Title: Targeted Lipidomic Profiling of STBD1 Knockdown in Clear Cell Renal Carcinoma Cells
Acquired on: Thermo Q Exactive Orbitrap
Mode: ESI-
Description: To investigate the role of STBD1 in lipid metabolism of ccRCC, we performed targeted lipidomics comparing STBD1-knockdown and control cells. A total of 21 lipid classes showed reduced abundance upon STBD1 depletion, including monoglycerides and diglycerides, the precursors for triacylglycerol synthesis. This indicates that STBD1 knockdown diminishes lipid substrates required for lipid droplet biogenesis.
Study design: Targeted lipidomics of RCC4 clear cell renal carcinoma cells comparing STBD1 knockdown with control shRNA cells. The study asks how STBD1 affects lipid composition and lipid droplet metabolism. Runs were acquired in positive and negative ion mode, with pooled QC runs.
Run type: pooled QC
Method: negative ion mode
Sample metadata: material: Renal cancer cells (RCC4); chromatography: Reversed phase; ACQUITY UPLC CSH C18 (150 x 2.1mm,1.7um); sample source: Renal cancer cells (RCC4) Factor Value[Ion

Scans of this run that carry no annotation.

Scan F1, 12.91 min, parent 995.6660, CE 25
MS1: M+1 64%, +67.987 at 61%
(100.0489, 4)
(112.9843, 100)
(156.0490, 5)
(180.9719, 7)
(194.8711, 4)
(291.0595, 4)
(580.4622, 9)
(580.5546, 5)
(799.6656, 9)
(862.2905, 5)

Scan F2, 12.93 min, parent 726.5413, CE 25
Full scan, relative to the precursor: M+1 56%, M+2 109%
(78.9174, 100)

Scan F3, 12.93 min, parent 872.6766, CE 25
(78.9576, 40)
(112.9845, 10)
(152.9951, 78)
(281.2481, 41)
(367.3573, 100)
(417.2426, 21)
(503.3504, 76)
(521.3627, 22)
(785.6060, 56)

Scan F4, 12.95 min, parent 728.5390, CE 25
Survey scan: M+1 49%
(78.9175, 11)
(80.9154, 100)

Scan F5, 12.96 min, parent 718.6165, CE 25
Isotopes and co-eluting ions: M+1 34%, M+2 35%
(174.9556, 64)
(221.0951, 31)
(242.9439, 88)
(310.9301, 44)
(484.3259, 35)
(569.8558, 37)
(672.6116, 100)

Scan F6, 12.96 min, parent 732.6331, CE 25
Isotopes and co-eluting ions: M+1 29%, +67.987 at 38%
(84.0073, 100)
(85.0027, 96)
(313.7729, 62)
(583.2357, 57)
(622.2762, 61)
(713.1116, 67)

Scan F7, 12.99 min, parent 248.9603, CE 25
(112.9844, 100)

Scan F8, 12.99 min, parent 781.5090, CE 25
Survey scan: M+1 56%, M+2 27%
(100.9316, 25)
(103.9183, 23)
(115.9196, 100)
(116.9194, 22)
(119.9182, 8)
(158.9745, 72)
(159.9751, 18)
(469.2776, 14)
(580.3176, 7)
(580.4133, 18)
(580.4906, 12)
(624.1888, 8)
(624.5958, 9)
(743.5735, 8)
(781.5071, 18)

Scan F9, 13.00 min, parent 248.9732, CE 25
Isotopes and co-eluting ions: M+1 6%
(112.9843, 4)
(248.9732, 100)

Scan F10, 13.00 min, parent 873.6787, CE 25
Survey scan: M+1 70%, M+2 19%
(133.9607, 34)
(152.9955, 97)
(171.0290, 32)
(353.8289, 35)
(367.3578, 96)
(368.3632, 80)
(445.3803, 40)
(503.3472, 63)
(504.3594, 71)
(786.6043, 100)

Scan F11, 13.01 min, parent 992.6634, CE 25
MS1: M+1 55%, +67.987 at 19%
(112.9843, 100)
(180.9721, 7)

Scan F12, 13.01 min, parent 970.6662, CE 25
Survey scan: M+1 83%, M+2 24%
(100.9323, 38)
(115.9194, 100)
(116.9267, 3)
(158.9746, 88)

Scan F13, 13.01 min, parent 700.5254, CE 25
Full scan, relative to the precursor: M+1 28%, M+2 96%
(78.9175, 100)
(144.8474, 3)
(279.1331, 2)
(371.7257, 2)
(479.1835, 2)

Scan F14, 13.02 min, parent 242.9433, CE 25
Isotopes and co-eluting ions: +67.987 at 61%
(146.9602, 31)
(174.9554, 100)
(225.1484, 4)

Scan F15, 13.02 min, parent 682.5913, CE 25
(99.0011, 73)
(319.6546, 91)
(383.3570, 100)

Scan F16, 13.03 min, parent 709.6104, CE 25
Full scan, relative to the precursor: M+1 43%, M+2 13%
(147.1863, 100)
(166.8279, 88)
(167.9716, 94)
(425.1207, 99)
(620.1400, 99)

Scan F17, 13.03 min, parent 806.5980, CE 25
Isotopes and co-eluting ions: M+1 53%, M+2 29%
(100.9323, 33)
(115.9194, 100)
(158.9746, 83)
(239.1436, 3)
(553.1539, 4)
(628.5089, 4)
(730.8669, 4)
(742.9780, 4)
(765.0026, 4)

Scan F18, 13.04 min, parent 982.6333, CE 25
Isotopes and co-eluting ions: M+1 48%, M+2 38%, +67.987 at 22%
(102.9555, 100)
(112.9842, 7)
(131.8861, 3)
(131.8970, 3)
(170.9441, 5)
(509.1928, 3)
(554.6813, 3)
(587.3408, 3)
(724.2606, 3)
(967.5769, 4)

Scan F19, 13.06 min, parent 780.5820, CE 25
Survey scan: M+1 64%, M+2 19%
(100.9323, 44)
(115.9195, 100)
(158.9746, 86)
(201.2114, 2)
(616.3073, 3)

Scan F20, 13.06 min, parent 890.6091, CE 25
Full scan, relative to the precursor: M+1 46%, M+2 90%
(78.9174, 100)

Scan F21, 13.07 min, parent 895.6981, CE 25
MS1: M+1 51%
(80.9148, 42)
(83.0236, 70)
(84.0078, 100)
(89.0225, 46)
(101.0227, 57)
(119.0335, 23)
(123.9270, 13)
(178.1491, 14)
(179.0559, 22)
(281.2495, 75)
(282.2517, 39)
(381.0806, 14)
(466.7961, 14)
(648.6270, 96)
(779.3034, 17)
(810.6753, 81)
(827.6364, 40)

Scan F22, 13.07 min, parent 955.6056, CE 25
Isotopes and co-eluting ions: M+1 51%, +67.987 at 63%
(132.1263, 15)
(171.9459, 22)
(231.9666, 18)
(280.9411, 13)
(480.4005, 16)
(580.4944, 25)
(863.5936, 26)
(865.6109, 26)
(909.6009, 100)
(955.5999, 29)

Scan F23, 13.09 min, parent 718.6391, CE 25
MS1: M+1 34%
(137.8730, 7)
(140.0602, 9)
(174.9551, 10)
(242.9437, 15)
(416.3895, 8)
(418.4040, 9)
(449.3529, 8)
(642.6124, 9)
(672.6295, 72)
(682.6364, 100)

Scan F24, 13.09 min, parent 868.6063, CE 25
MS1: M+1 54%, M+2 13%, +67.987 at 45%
(78.9172, 4)
(140.0108, 4)
(253.2182, 11)
(281.2487, 100)
(281.2797, 4)
(283.2641, 5)
(337.3106, 5)
(339.3263, 28)
(374.1068, 3)
(403.3344, 3)
(536.3737, 5)
(800.6190, 32)

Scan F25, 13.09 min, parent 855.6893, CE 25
(311.8460, 85)
(399.0673, 80)
(489.4922, 95)
(500.8357, 92)
(500.9130, 99)
(739.9377, 100)

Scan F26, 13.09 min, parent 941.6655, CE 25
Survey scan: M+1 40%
(128.9586, 47)
(129.9749, 100)
(281.2483, 32)
(282.1463, 26)
(309.2791, 33)
(760.4455, 28)
(874.5080, 28)
(881.6830, 39)

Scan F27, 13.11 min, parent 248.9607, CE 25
(112.9844, 100)

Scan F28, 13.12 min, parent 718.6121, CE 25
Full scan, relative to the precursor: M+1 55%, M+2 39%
(103.0245, 9)
(114.1206, 9)
(242.9432, 21)
(310.9308, 11)
(466.9647, 9)
(672.6285, 53)
(682.6356, 100)

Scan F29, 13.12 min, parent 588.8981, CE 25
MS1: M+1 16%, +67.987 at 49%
(112.9843, 100)
(138.0619, 26)
(170.1246, 31)
(248.9609, 90)
(316.9485, 27)
(318.1898, 30)
(324.1827, 25)
(341.9852, 28)
(402.2981, 28)
(523.9481, 29)

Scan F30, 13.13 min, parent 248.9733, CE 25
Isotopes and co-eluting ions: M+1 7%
(112.9844, 2)
(248.9732, 100)

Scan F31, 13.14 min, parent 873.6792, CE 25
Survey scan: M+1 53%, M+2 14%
(78.9567, 51)
(152.9949, 88)
(157.1755, 48)
(270.8807, 47)
(303.1693, 49)
(368.3652, 71)
(409.7191, 60)
(435.2497, 51)
(723.7466, 57)
(786.6036, 100)
(813.6713, 81)

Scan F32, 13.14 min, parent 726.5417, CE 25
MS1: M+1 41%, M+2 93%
(78.9175, 100)

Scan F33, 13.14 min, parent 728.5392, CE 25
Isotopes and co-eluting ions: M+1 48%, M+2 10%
(78.9175, 8)
(80.9154, 100)
(682.6359, 14)

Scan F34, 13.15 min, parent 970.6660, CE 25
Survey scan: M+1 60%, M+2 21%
(96.1279, 15)
(100.9321, 33)
(115.9195, 100)
(158.9746, 74)
(372.9747, 13)
(401.8321, 13)
(699.9984, 17)
(783.3674, 15)
(865.2634, 15)

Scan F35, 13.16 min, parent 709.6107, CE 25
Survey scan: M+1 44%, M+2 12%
(107.9421, 85)
(222.1264, 100)
(279.2876, 78)
(468.5657, 96)
(499.5575, 88)

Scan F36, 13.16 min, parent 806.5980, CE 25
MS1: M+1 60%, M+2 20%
(100.9323, 33)
(115.9195, 100)
(123.1222, 2)
(158.9747, 98)
(217.0975, 3)
(248.7603, 3)
(287.2271, 2)
(409.3696, 2)
(444.8615, 2)
(569.4858, 2)
(656.3884, 3)

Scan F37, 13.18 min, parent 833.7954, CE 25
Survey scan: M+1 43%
(130.0509, 26)
(168.0438, 30)
(251.2356, 30)
(351.3721, 38)
(445.1029, 29)
(446.7870, 32)
(580.4112, 100)
(746.7681, 40)
(760.4847, 30)

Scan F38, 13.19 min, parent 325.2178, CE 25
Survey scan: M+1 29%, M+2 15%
(149.0962, 11)
(163.1124, 10)
(279.8564, 6)
(325.2173, 100)

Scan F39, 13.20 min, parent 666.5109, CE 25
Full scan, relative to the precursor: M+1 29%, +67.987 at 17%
(152.9955, 44)
(241.2174, 100)
(284.0576, 16)
(288.2928, 46)
(377.2117, 31)
(395.2214, 12)
(610.4006, 13)
(620.5994, 22)
(666.5065, 19)

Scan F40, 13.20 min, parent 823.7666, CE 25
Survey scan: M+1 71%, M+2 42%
(152.8049, 74)
(163.1594, 74)
(193.7825, 77)
(374.1349, 97)
(742.2974, 100)
(800.9789, 78)

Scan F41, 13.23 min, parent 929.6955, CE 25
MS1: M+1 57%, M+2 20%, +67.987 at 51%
(112.9844, 100)
(124.8810, 7)
(127.0201, 8)
(161.1809, 8)
(580.3578, 15)
(580.4518, 18)
(657.1290, 7)
(728.2958, 7)
(801.6852, 10)

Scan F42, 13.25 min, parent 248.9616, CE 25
(112.9844, 100)

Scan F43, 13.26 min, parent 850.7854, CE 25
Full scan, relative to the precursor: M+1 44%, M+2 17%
(303.2333, 95)
(306.9196, 100)
(530.4984, 63)
(812.4045, 62)

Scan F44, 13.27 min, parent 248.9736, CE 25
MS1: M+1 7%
(112.9844, 2)
(248.9732, 100)

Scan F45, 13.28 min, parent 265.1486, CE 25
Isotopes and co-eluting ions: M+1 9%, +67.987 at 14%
(96.9581, 7)
(165.0056, 5)
(219.8455, 12)
(265.1477, 100)

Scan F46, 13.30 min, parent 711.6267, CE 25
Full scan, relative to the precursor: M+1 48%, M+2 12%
(167.0691, 74)
(280.9554, 82)
(443.0169, 77)
(472.7131, 81)
(514.0614, 100)

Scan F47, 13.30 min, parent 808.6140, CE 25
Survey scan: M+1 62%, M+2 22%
(100.9323, 34)
(115.9195, 100)
(116.9271, 4)
(158.9746, 95)
(283.2645, 2)
(307.9254, 2)

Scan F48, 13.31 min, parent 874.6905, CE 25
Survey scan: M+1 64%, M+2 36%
(128.9426, 33)
(302.1219, 32)
(325.0764, 39)
(349.6894, 31)
(431.2317, 34)
(552.4203, 35)
(647.7869, 35)
(814.6841, 72)
(874.6846, 100)

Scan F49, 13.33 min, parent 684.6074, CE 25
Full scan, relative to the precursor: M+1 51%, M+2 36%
(213.1555, 43)
(303.7770, 52)
(570.2293, 56)
(684.6107, 100)

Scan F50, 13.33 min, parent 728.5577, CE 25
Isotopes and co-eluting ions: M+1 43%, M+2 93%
(78.9174, 100)
(80.9151, 2)

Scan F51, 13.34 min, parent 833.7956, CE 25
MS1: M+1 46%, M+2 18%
(97.4766, 100)
(141.6425, 30)
(588.3156, 30)
(746.7579, 52)
(773.6029, 30)
